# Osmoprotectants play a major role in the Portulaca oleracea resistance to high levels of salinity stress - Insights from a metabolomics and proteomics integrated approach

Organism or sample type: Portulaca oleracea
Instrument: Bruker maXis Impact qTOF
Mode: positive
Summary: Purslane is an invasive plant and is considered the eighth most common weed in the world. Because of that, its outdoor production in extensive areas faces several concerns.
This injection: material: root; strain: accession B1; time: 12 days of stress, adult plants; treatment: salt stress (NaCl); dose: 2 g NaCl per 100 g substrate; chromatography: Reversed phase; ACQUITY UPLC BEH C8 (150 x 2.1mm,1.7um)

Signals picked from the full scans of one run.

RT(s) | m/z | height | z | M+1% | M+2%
5 | 301.1 | 4.2e4 | 1 | 19 | -
5 | 413.3 | 2.2e4 | 1 | 27 | -
5 | 199.1 | 1.7e4 | - | - | -
5 | 368.4 | 1.4e4 | 1 | 29 | -
5 | 703.9 | 1.0e4 | - | - | -
5 | 284.3 | 9.3e3 | 1 | 25 | -
5 | 329.2 | 8.8e3 | - | - | -
5 | 839.3 | 8.3e3 | - | - | -
5 | 550.6 | 7.4e3 | 1 | 50 | -
5 | 441.3 | 7.0e3 | 1 | 31 | -
5 | 315.2 | 6.3e3 | 1 | 26 | -
5 | 353.3 | 6.0e3 | - | - | -
5 | 360.3 | 5.5e3 | 1 | 37 | -
5 | 522.6 | 5.2e3 | 1 | 48 | -
5 | 261.1 | 4.4e3 | - | - | -
5 | 217.1 | 3.9e3 | - | - | -
5 | 690.2 | 3.6e3 | - | - | -
5 | 339.3 | 3.6e3 | - | - | -
5 | 691.2 | 3.2e3 | - | - | -
5 | 537.3 | 3.0e3 | - | - | -
5 | 325.2 | 2.8e3 | - | - | -
5 | 494.6 | 2.7e3 | - | - | -
5 | 469.3 | 1.1e4 | - | - | -
5 | 668.9 | 4.7e3 | - | - | -
5 | 178.1 | 4.3e3 | - | - | -
5 | 591.5 | 3.1e3 | - | - | -
5 | 340.4 | 2.8e3 | - | - | -
5 | 443.3 | 2.6e3 | - | - | -
5 | 91.0 | 1.1e5 | 1 | 1 | -
5 | 159.0 | 1.1e5 | - | - | -
5 | 498.9 | 9.1e4 | 1 | 9 | -
5 | 294.9 | 4.8e4 | 1 | 5 | -
5 | 157.1 | 2.8e4 | - | - | -
5 | 140.1 | 6.8e3 | - | - | -
5 | 861.5 | 2.8e3 | - | - | -
6 | 227.0 | 8.8e5 | 1 | 2 | 1
6 | 430.9 | 2.6e5 | 1 | 6 | 2
6 | 362.9 | 2.5e5 | 1 | 5 | 2
6 | 566.9 | 1.1e5 | 1 | 9 | 3
6 | 702.9 | 9.6e4 | - | - | -
6 | 634.9 | 7.9e4 | 1 | 11 | 5
6 | 838.8 | 7.8e4 | 1 | 14 | 5
6 | 906.8 | 6.0e4 | 1 | 14 | 6
6 | 974.8 | 4.4e4 | 1 | 19 | 7
6 | 804.8 | 3.2e4 | 1 | 16 | -
6 | 872.8 | 3.0e4 | 1 | 17 | -
6 | 940.8 | 2.6e4 | 1 | 19 | -
6 | 997.5 | 8.4e3 | - | - | -
6 | 929.5 | 7.6e3 | - | - | -
6 | 952.1 | 7.4e3 | - | - | -
6 | 242.9 | 6.4e3 | - | - | -
6 | 884.2 | 4.9e3 | - | - | -
6 | 975.1 | 4.8e3 | 1 | 32 | -
6 | 997.8 | 4.4e3 | - | - | -
6 | 952.5 | 4.1e3 | 1 | 38 | -
6 | 929.8 | 3.9e3 | - | - | -
6 | 703.4 | 3.3e3 | - | - | -
6 | 998.1 | 3.0e3 | - | - | -
6 | 975.5 | 3.0e3 | 1 | 50 | -
6 | 907.2 | 2.9e3 | - | - | -
6 | 907.5 | 2.8e3 | - | - | -
6 | 952.8 | 2.7e3 | - | - | -
6 | 770.9 | 8.0e4 | 1 | 12 | 5
6 | 736.9 | 1.9e4 | 1 | 19 | -
6 | 873.3 | 9.8e3 | 1 | 13 | -
6 | 907.3 | 9.8e3 | 1 | 15 | -
6 | 805.3 | 8.8e3 | - | - | -
6 | 941.3 | 8.7e3 | - | - | -
6 | 975.3 | 8.3e3 | 1 | 18 | -
6 | 771.4 | 6.7e3 | - | - | -
6 | 704.9 | 4.9e3 | - | - | -
6 | 288.9 | 2.7e3 | - | - | -
6 | 737.4 | 5.6e3 | - | - | -
7 | 158.1 | 2.7e3 | - | - | -
7 | 81.0 | 1.6e4 | - | - | -
7 | 271.0 | 4.1e3 | - | - | -
7 | 806.8 | 2.8e3 | - | - | -
9 | 121.1 | 6.0e3 | - | - | -
24 | 84.1 | 3.1e3 | - | - | -
31 | 224.1 | 6.3e3 | - | - | -
40 | 118.1 | 6.3e3 | - | - | -
42 | 142.0 | 4.5e3 | - | - | -
43 | 88.0 | 1.6e4 | - | - | -
44 | 165.1 | 1.0e4 | - | - | -
44 | 185.1 | 2.9e4 | - | - | -
44 | 148.1 | 1.0e4 | - | - | -
44 | 118.1 | 2.8e3 | - | - | -
44 | 97.0 | 2.0e4 | - | - | -
44 | 98.0 | 4.5e3 | - | - | -
44 | 97.0 | 4.3e3 | - | - | -
44 | 83.0 | 3.5e3 | - | - | -
45 | 88.0 | 4.9e4 | 1 | 11 | -
45 | 163.0 | 3.5e4 | 1 | 18 | -
45 | 99.6 | 2.9e4 | - | - | -
45 | 89.0 | 1.5e4 | - | - | -
45 | 168.1 | 8.3e3 | - | - | -
45 | 158.0 | 4.5e3 | - | - | -
45 | 301.1 | 3.6e3 | - | - | -
45 | 287.0 | 3.5e3 | - | - | -
45 | 401.9 | 3.1e3 | - | - | -
45 | 642.9 | 3.1e3 | 1 | 49 | -
45 | 175.1 | 2.6e3 | - | - | -
45 | 145.0 | 2.4e5 | 1 | 13 | 12
45 | 127.0 | 1.7e5 | 1 | 16 | 26
45 | 147.1 | 9.6e4 | 1 | 14 | 14
45 | 79.5 | 5.9e4 | - | - | -
45 | 185.1 | 4.2e4 | - | - | -
45 | 189.1 | 4.0e4 | 1 | 21 | 14
45 | 259.0 | 3.4e4 | 1 | 29 | -
45 | 261.0 | 3.0e4 | - | - | -
45 | 87.0 | 2.7e4 | - | - | -
45 | 205.1 | 2.4e4 | 1 | 24 | -
45 | 165.1 | 2.3e4 | 1 | 19 | 15
45 | 110.0 | 2.3e4 | 1 | 16 | 14
45 | 170.1 | 1.9e4 | - | - | -
45 | 80.0 | 1.8e4 | - | - | -
45 | 105.0 | 1.8e4 | 1 | 16 | 21
45 | 207.1 | 1.7e4 | 1 | 21 | 20
45 | 80.5 | 1.3e4 | - | - | -
45 | 262.0 | 1.1e4 | - | - | -
45 | 243.0 | 1.0e4 | - | - | -
45 | 99.0 | 1.0e4 | - | - | -
45 | 186.1 | 1.0e4 | - | - | -
45 | 263.0 | 9.6e3 | 1 | 21 | -
45 | 203.1 | 9.3e3 | 1 | 23 | -
45 | 201.0 | 9.2e3 | - | - | -
45 | 131.0 | 7.5e3 | - | - | -
45 | 141.0 | 7.0e3 | - | - | -
45 | 100.6 | 6.1e3 | - | - | -
45 | 640.9 | 5.4e3 | - | - | -
45 | 92.0 | 5.3e3 | - | - | -
45 | 171.1 | 5.0e3 | - | - | -
45 | 639.9 | 4.5e3 | - | - | -
45 | 244.0 | 4.2e3 | - | - | -
45 | 641.9 | 3.7e3 | - | - | -
45 | 245.0 | 3.6e3 | - | - | -
45 | 402.9 | 3.4e3 | - | - | -
45 | 176.0 | 3.4e3 | - | - | -
45 | 299.0 | 3.3e3 | - | - | -
45 | 442.0 | 3.1e3 | - | - | -
45 | 220.0 | 2.9e3 | - | - | -
45 | 202.0 | 2.9e3 | - | - | -
45 | 203.0 | 2.8e3 | - | - | -
45 | 159.0 | 2.7e3 | - | - | -
45 | 441.0 | 2.6e3 | - | - | -
46 | 187.1 | 7.6e4 | 1 | 20 | 14
46 | 97.0 | 2.5e4 | - | - | -
46 | 108.1 | 2.0e4 | - | - | -
46 | 241.0 | 1.4e4 | - | - | -
46 | 117.0 | 1.1e4 | - | - | -
46 | 82.5 | 1.1e4 | - | - | -
46 | 219.0 | 1.0e4 | - | - | -
46 | 100.1 | 9.6e3 | - | - | -
46 | 91.5 | 8.0e3 | - | - | -
46 | 79.0 | 7.8e3 | - | - | -
46 | 108.6 | 5.9e3 | - | - | -
46 | 242.0 | 5.8e3 | - | - | -
46 | 89.5 | 5.3e3 | - | - | -
46 | 400.9 | 5.2e3 | - | - | -
46 | 638.9 | 4.3e3 | - | - | -
46 | 172.1 | 3.4e3 | - | - | -
46 | 221.0 | 3.0e3 | - | - | -
46 | 101.0 | 2.8e3 | - | - | -
46 | 88.5 | 3.3e4 | - | - | -
46 | 91.0 | 3.1e4 | - | - | -
46 | 82.0 | 6.6e3 | - | - | -
46 | 183.0 | 5.9e3 | - | - | -
46 | 97.5 | 5.4e3 | - | - | -
46 | 109.1 | 3.7e3 | - | - | -
46 | 100.0 | 6.1e3 | - | - | -
47 | 135.1 | 2.7e3 | - | - | -
48 | 118.1 | 3.0e3 | - | - | -
49 | 272.9 | 2.9e3 | - | - | -
50 | 91.0 | 1.7e4 | - | - | -
50 | 430.9 | 1.1e4 | - | - | -
50 | 362.9 | 9.4e3 | - | - | -
50 | 634.9 | 4.7e3 | - | - | -
50 | 702.9 | 4.3e3 | - | - | -
51 | 446.9 | 1.7e4 | 1 | 10 | 11
51 | 159.0 | 9.9e3 | - | - | -
51 | 582.9 | 8.0e3 | - | - | -
51 | 530.8 | 7.9e3 | - | - | -
51 | 514.9 | 7.5e3 | - | - | -
51 | 650.8 | 7.5e3 | - | - | -
51 | 786.8 | 6.7e3 | - | - | -
51 | 666.8 | 6.5e3 | - | - | -
51 | 870.8 | 6.2e3 | 1 | 24 | -
51 | 410.8 | 5.9e3 | - | - | -
51 | 566.9 | 5.0e3 | - | - | -
51 | 854.8 | 4.8e3 | - | - | -
51 | 886.8 | 4.6e3 | 1 | 37 | -
51 | 310.9 | 4.5e3 | - | - | -
51 | 498.9 | 4.1e3 | - | - | -
51 | 954.7 | 3.7e3 | - | - | -
51 | 770.9 | 3.2e3 | - | - | -
51 | 464.9 | 2.6e3 | - | - | -
51 | 922.8 | 2.6e3 | - | - | -
51 | 242.9 | 5.3e4 | 1 | 5 | 8
51 | 258.9 | 4.4e4 | 1 | 4 | 16
51 | 227.0 | 3.2e4 | - | - | -
